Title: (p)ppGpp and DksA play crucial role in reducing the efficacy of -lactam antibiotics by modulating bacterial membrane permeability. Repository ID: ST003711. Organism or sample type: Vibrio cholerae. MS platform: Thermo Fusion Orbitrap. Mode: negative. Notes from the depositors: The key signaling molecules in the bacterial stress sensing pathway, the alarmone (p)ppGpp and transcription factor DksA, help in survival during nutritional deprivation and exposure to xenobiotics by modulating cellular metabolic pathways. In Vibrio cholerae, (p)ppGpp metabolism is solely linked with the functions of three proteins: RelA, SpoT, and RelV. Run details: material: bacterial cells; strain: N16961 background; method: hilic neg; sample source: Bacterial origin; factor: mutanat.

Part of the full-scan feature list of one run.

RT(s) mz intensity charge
699 101.024 4.9e4 -
699 180.840 9.5e3 -
699 384.784 4.6e3 -
701 129.056 3.6e4 1
701 297.153 1.7e4 -
701 155.046 5.9e3 -
701 146.046 4.7e3 -
702 127.001 4.0e4 -
702 135.895 4.7e3 -
702 236.971 4.7e3 -
706 135.031 5.6e3 -
706 296.919 4.6e3 -
708 134.047 3.4e4 -
708 248.869 5.6e3 -
708 133.950 4.9e3 -
710 458.910 6.0e3 -
713 210.932 5.5e3 -
713 82.030 4.9e3 -
719 90.936 6.4e3 -
719 194.956 5.0e3 -
720 158.082 5.5e3 -
722 177.092 5.1e3 -
724 460.797 6.9e3 -
724 540.746 6.3e3 -
726 134.943 4.5e4 -
726 228.008 5.8e3 -
726 606.778 5.8e3 -
726 622.750 5.3e3 -
727 272.970 5.0e3 -
727 172.106 5.0e3 -
729 83.025 3.2e4 -
729 468.810 1.3e4 -
731 127.001 3.8e4 -
731 446.764 5.0e3 -
733 98.967 5.1e4 -
733 640.720 5.0e3 -
734 444.823 6.2e3 -
736 221.067 4.8e3 -
738 134.047 3.3e4 -
740 157.051 5.7e3 -
740 238.801 4.8e3 -
741 468.868 6.3e3 -
741 232.837 5.2e3 -
743 566.770 5.9e3 -
743 85.004 4.6e3 -
745 346.846 7.4e3 -
745 588.751 6.9e3 -
745 420.721 5.6e3 -
747 115.040 4.3e4 -
747 134.047 3.3e4 -
748 97.041 8.9e3 -
748 129.019 5.0e3 -
750 400.758 5.4e3 -
752 183.103 5.8e3 -
754 309.171 6.0e3 -
755 370.815 1.0e4 -
759 161.045 1.0e4 -
761 506.748 4.9e3 -
761 236.971 4.8e3 -
761 640.720 4.7e3 -
762 466.813 1.7e4 -
762 257.240 5.0e3 -
764 590.814 4.9e3 -
766 152.046 5.2e3 -
768 205.160 6.4e3 -
768 135.031 5.3e3 -
768 111.009 5.1e3 -
769 127.001 4.0e4 -
769 240.798 4.7e3 -
771 129.056 3.3e4 1
771 125.900 5.3e3 -
771 99.020 5.1e3 -
773 134.047 3.2e4 -
773 458.800 6.0e3 -
773 139.051 5.2e3 -
775 116.972 5.4e4 -
775 114.056 5.0e3 -
775 136.923 4.9e3 -
775 296.919 4.9e3 -
777 157.994 5.5e4 -
777 404.812 4.9e3 -
778 390.295 7.1e3 -
778 318.864 5.2e3 -
780 157.087 3.6e4 -
784 566.788 7.7e3 -
784 522.779 5.7e3 -
784 476.863 5.4e3 -
787 115.040 4.2e4 -
787 127.001 3.5e4 -
787 203.023 1.2e4 -
787 494.958 5.9e3 -
792 121.039 5.7e3 -
792 458.910 4.7e3 -
794 136.051 6.6e3 -
794 159.992 6.2e3 -
798 134.047 3.6e4 -
798 75.009 3.5e4 -
798 158.970 3.0e4 -
798 108.020 5.7e3 -
798 624.746 5.3e3 -
799 108.902 5.5e4 -
799 492.837 7.9e3 -
801 157.123 2.5e4 -
801 163.040 7.1e3 -
801 435.270 7.1e3 -
808 228.008 5.4e3 -
808 144.075 4.8e3 -
810 101.024 5.2e4 -
810 143.978 5.5e3 -
812 127.001 3.5e4 -
813 288.887 1.1e4 -
813 490.774 4.7e3 -
815 131.035 7.0e3 -
815 140.035 5.5e3 -
817 129.056 3.7e4 -
819 143.071 3.7e4 -
819 185.118 1.5e4 -
819 187.010 7.8e3 -
820 137.035 1.2e4 -
820 408.771 6.7e3 -
820 155.071 5.7e3 -
822 101.024 5.3e4 -
822 129.056 4.1e4 -
822 134.047 3.4e4 -
822 202.026 9.3e3 -
822 566.769 6.1e3 -
824 83.025 3.6e4 -
824 506.748 5.3e3 -
826 123.020 5.3e3 -
826 336.778 4.7e3 -
827 161.945 4.9e3 -
829 98.967 4.8e4 -
829 223.082 6.3e3 -
829 400.758 5.4e3 -
829 270.216 5.1e3 -
831 134.047 3.2e4 -
831 506.889 7.4e3 -
831 670.838 5.4e3 -
831 240.798 4.8e3 -
834 686.812 5.1e3 -
836 136.051 5.1e3 -
841 129.056 3.5e4 -
841 564.790 1.0e4 -
841 492.855 5.0e3 -
843 378.865 6.5e3 -
843 272.970 5.8e3 -
845 386.865 1.0e4 -
845 290.936 6.1e3 -
847 348.786 5.0e3 -
847 320.804 5.0e3 -
847 532.842 4.8e3 -
848 98.967 5.0e4 -
848 127.001 3.5e4 -
848 121.040 5.2e3 -
848 248.869 4.9e3 -
850 388.913 5.9e3 -
850 223.020 5.1e3 -
850 508.746 4.7e3 -
852 129.056 3.7e4 -
854 564.848 4.7e3 -
855 228.008 5.4e3 -
857 134.047 3.2e4 -
859 115.040 3.6e4 -
859 296.901 1.3e4 -
861 171.066 6.8e3 -
862 123.009 5.7e3 -
862 124.051 4.7e3 -
864 218.006 1.1e4 -
864 236.971 5.2e3 -
866 127.001 3.9e4 -
868 101.024 5.5e4 -
868 408.912 1.4e4 -
868 376.964 5.2e3 -
871 115.040 4.2e4 -
871 320.747 5.5e3 -
871 468.868 5.3e3 -
873 174.992 3.8e4 -
875 134.944 6.5e3 -
878 116.972 4.8e4 -
878 338.775 5.3e3 -
878 134.036 4.7e3 -
882 129.056 3.9e4 -
882 136.941 6.0e3 -
882 202.029 5.7e3 -
882 510.934 4.8e3 -
884 115.040 3.5e4 -
884 514.819 5.2e3 -
885 127.001 3.5e4 -
885 114.056 5.4e3 -
885 232.837 5.1e3 -
892 116.972 5.2e4 -
892 98.967 4.8e4 -
892 215.033 5.3e3 -
892 103.003 4.6e3 -
894 143.071 3.6e4 -
894 85.029 5.1e3 -
894 280.927 5.0e3 -
896 115.040 3.8e4 -
896 269.212 2.3e4 -
898 426.801 4.8e3 -
